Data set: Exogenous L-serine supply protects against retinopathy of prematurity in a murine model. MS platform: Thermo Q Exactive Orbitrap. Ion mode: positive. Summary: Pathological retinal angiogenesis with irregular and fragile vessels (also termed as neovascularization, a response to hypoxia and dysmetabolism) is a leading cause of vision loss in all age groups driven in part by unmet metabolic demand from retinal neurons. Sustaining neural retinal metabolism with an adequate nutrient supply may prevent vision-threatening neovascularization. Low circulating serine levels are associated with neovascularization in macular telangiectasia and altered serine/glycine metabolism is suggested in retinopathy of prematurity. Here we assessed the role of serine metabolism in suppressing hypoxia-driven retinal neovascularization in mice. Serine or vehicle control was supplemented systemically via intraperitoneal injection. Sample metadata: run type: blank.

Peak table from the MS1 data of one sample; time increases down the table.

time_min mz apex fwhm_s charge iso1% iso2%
0.16 324.845 3.0e4 6 - - -
0.16 74.086 3.0e4 6 - - -
0.16 536.164 2.8e4 16 1 39 19
0.16 152.948 1.8e4 10 - - -
0.16 152.106 1.8e4 5 - - -
0.16 114.045 1.7e4 9 - - -
0.16 202.143 1.7e4 14 - - -
0.16 149.013 1.6e4 6 - - -
0.16 326.843 1.5e4 5 - - -
0.16 371.162 1.4e4 54 - - -
0.16 194.117 1.4e4 19 - - -
0.16 116.107 1.3e4 33 - - -
0.16 181.122 1.2e4 16 - - -
0.16 387.136 1.2e4 26 - - -
0.16 251.185 1.2e4 161 - - -
0.16 373.120 1.1e4 22 - - -
0.16 152.070 9.2e3 19 - - -
0.16 124.059 8.7e3 6 - - -
0.16 164.106 8.0e3 6 - - -
0.16 83.086 7.6e3 30 - - -
0.16 84.439 7.6e3 4 - - -
0.16 193.143 7.1e3 30 - - -
0.16 151.032 7.0e3 14 - - -
0.16 115.050 6.9e3 26 - - -
0.16 140.070 6.6e3 22 - - -
0.16 89.108 6.5e3 63 - - -
0.16 354.163 6.0e3 11 - - -
0.19 105.954 5.2e4 7 - - -
0.19 167.106 4.1e4 13 - - -
0.19 74.109 3.1e4 11 - - -
0.19 192.887 3.1e4 11 - - -
0.19 194.885 2.7e4 16 - - -
0.19 206.066 2.2e4 33 - - -
0.19 185.117 1.5e4 18 - - -
0.19 153.091 1.2e4 25 - - -
0.19 124.039 1.1e4 142 - - -
0.19 195.137 1.0e4 10 - - -
0.19 385.177 9.5e3 75 - - -
0.19 149.096 8.9e3 22 - - -
0.19 105.070 8.2e3 120 - - -
0.19 196.884 7.8e3 13 - - -
0.19 221.074 6.5e3 14 - - -
0.19 79.022 6.2e3 10 - - -
0.22 145.014 3.2e4 22 - - -
0.22 139.018 1.4e4 22 - - -
0.22 121.101 8.7e3 42 - - -
0.22 140.010 8.6e3 64 - - -
0.24 144.949 2.7e4 21 - - -
0.24 171.101 6.3e3 17 - - -
0.26 109.065 6.9e3 21 - - -
0.28 303.216 1.8e4 47 - - -
0.28 259.122 8.6e3 95 - - -
0.28 204.123 6.3e3 16 - - -
0.31 206.024 1.7e4 58 - - -
0.31 97.065 1.4e4 30 - - -
0.31 217.106 1.0e4 51 - - -
0.31 101.060 9.8e3 159 - - -
0.31 721.644 9.8e3 154 - - -
0.31 209.153 9.1e3 80 - - -
0.31 114.113 8.0e3 156 - - -
0.31 125.096 7.9e3 77 - - -
0.31 139.075 7.7e3 37 - - -
0.31 122.060 7.6e3 31 - - -
0.31 172.133 7.6e3 30 - - -
0.31 139.111 6.2e3 14 - - -
0.33 364.268 1.4e4 54 - - -
0.33 515.412 7.1e3 6 - - -
0.33 123.117 6.5e3 44 - - -
0.33 320.242 6.5e3 53 - - -
0.33 213.184 6.2e3 20 - - -
0.33 241.215 5.8e3 17 - - -
0.35 351.070 7.3e3 63 - - -
0.35 200.058 6.7e3 11 - - -
0.35 164.136 6.5e3 35 - - -
0.35 155.106 6.2e3 17 - - -
0.35 142.050 6.1e3 20 - - -
0.37 297.021 2.5e4 161 - - -
0.37 331.063 2.0e4 160 - - -
0.37 142.122 1.6e4 130 - - -
0.37 88.022 1.0e4 37 - - -
0.37 283.044 7.4e3 31 - - -
0.37 156.149 7.3e3 159 - - -
0.37 251.046 5.8e3 21 - - -
0.40 115.075 8.7e3 62 - - -
0.40 213.159 8.2e3 160 - - -
0.40 142.086 7.9e3 105 - - -
0.40 368.424 7.7e3 55 - - -
0.40 124.112 7.3e3 34 - - -
0.40 187.144 6.7e3 44 - - -
0.40 316.284 6.6e3 34 - - -
0.40 214.252 5.9e3 47 - - -
0.40 252.996 5.9e3 28 - - -
0.42 191.110 7.8e3 73 - - -
0.42 162.112 6.6e3 43 - - -
0.42 174.112 6.1e3 26 - - -
0.42 127.075 5.9e3 55 - - -
0.44 157.133 9.6e3 159 - - -
0.44 141.091 6.5e3 23 - - -
0.46 347.037 7.5e3 62 - - -
0.46 533.442 7.3e3 23 - - -
0.48 350.073 6.4e3 21 - - -
0.51 420.331 3.2e4 176 - - -
0.51 316.978 2.3e4 151 - - -
0.51 304.247 1.6e4 48 - - -
0.51 150.026 6.7e3 43 - - -
0.51 751.565 6.3e3 26 - - -
0.51 229.143 6.2e3 7 - - -
0.51 342.974 5.9e3 20 - - -
0.53 146.947 1.5e4 30 - - -
0.53 144.102 7.5e3 157 - - -
0.53 184.112 7.2e3 120 - - -
0.53 73.065 7.1e3 41 - - -
0.53 235.169 6.0e3 17 - - -
0.55 114.128 2.5e4 16 - - -
0.55 172.169 8.8e3 91 - - -
0.57 263.081 5.9e3 11 - - -
0.59 292.070 7.8e3 155 - - -
0.59 200.237 5.9e3 23 - - -
0.62 287.221 6.9e3 33 - - -
0.62 224.048 6.2e3 57 - - -
0.64 259.117 8.2e3 99 - - -
0.64 241.215 5.8e3 12 - - -
0.66 167.092 5.2e4 5 - - -
0.66 193.108 4.9e4 5 - - -
0.66 153.077 4.8e4 5 - - -
0.66 165.077 4.5e4 8 - - -
0.66 155.092 4.5e4 8 - - -
0.66 134.071 4.1e4 5 - - -
0.66 170.092 4.0e4 5 - - -
0.66 181.108 3.9e4 8 - - -
0.66 148.087 3.9e4 5 - - -
0.66 138.102 3.6e4 5 - - -
0.66 175.097 3.6e4 7 - - -
0.66 150.102 3.5e4 5 - - -
0.66 139.098 3.4e4 5 - - -
0.66 161.082 3.2e4 8 - - -
0.66 164.093 3.1e4 5 - - -
0.66 191.092 3.0e4 8 - - -
0.66 124.051 2.9e4 5 - - -
0.66 164.081 2.9e4 5 - - -
0.66 126.102 2.6e4 8 - - -
0.66 150.066 2.5e4 5 - - -
0.66 168.076 2.2e4 8 - - -
0.66 121.076 2.0e4 8 - - -
0.66 252.108 1.7e4 155 - - -
0.66 150.077 1.5e4 7 - - -
0.66 97.992 1.0e4 59 - - -
0.66 153.065 1.0e4 8 - - -
0.66 173.081 7.7e3 31 - - -
0.66 169.097 6.5e3 11 - - -
0.70 159.112 1.2e4 160 - - -
0.73 105.954 4.9e4 13 - - -
0.73 74.085 1.2e4 59 - - -
0.73 170.117 9.3e3 161 - - -
0.73 332.952 8.7e3 148 - - -
0.73 315.300 7.7e3 160 - - -
0.73 244.092 7.3e3 53 - - -
0.75 307.027 4.5e4 167 - - -
0.75 362.180 7.8e3 29 - - -
0.75 415.211 7.5e3 55 - - -
0.75 350.073 6.7e3 13 - - -
0.77 103.050 4.0e4 5 - - -
0.77 116.082 3.9e4 5 - - -
0.77 141.077 3.9e4 5 - - -
0.77 91.051 3.7e4 9 - - -
0.77 89.035 3.4e4 5 - - -
0.77 100.040 2.1e4 57 - - -
0.77 129.077 1.2e4 10 - - -
0.77 130.097 1.2e4 13 - - -
0.77 132.065 7.1e3 17 - - -
0.79 372.318 1.2e4 156 - - -
0.79 135.117 7.2e3 94 - - -
0.79 283.011 6.5e3 84 - - -
0.79 387.136 6.5e3 45 - - -
0.79 352.908 6.2e3 49 - - -
0.81 111.081 7.6e3 22 - - -
0.81 342.974 6.6e3 21 - - -
0.84 347.242 1.3e4 154 - - -
0.84 421.334 8.1e3 157 - - -
0.84 420.318 7.2e3 38 - - -
0.84 263.081 7.1e3 112 - - -
0.86 204.043 7.8e3 42 - - -
0.86 341.014 6.7e3 47 - - -
0.86 279.231 6.6e3 52 - - -
0.86 183.101 6.3e3 59 - - -
0.88 144.950 3.2e4 13 - - -
0.88 429.011 8.2e3 148 - - -
0.90 323.001 1.5e4 152 - - -
0.90 663.453 1.4e4 153 - - -
0.90 74.109 1.1e4 18 - - -
0.90 533.442 6.2e3 21 - - -
0.90 343.918 6.1e3 8 - - -
0.92 146.948 1.4e4 17 - - -
0.92 359.025 8.8e3 148 - - -
0.92 128.953 7.7e3 8 - - -
0.94 273.039 9.9e3 139 - - -
1.01 105.954 5.1e4 12 - - -
1.01 145.014 3.2e4 25 - - -
1.01 139.075 6.2e3 37 - - -
1.03 153.065 8.2e3 22 - - -
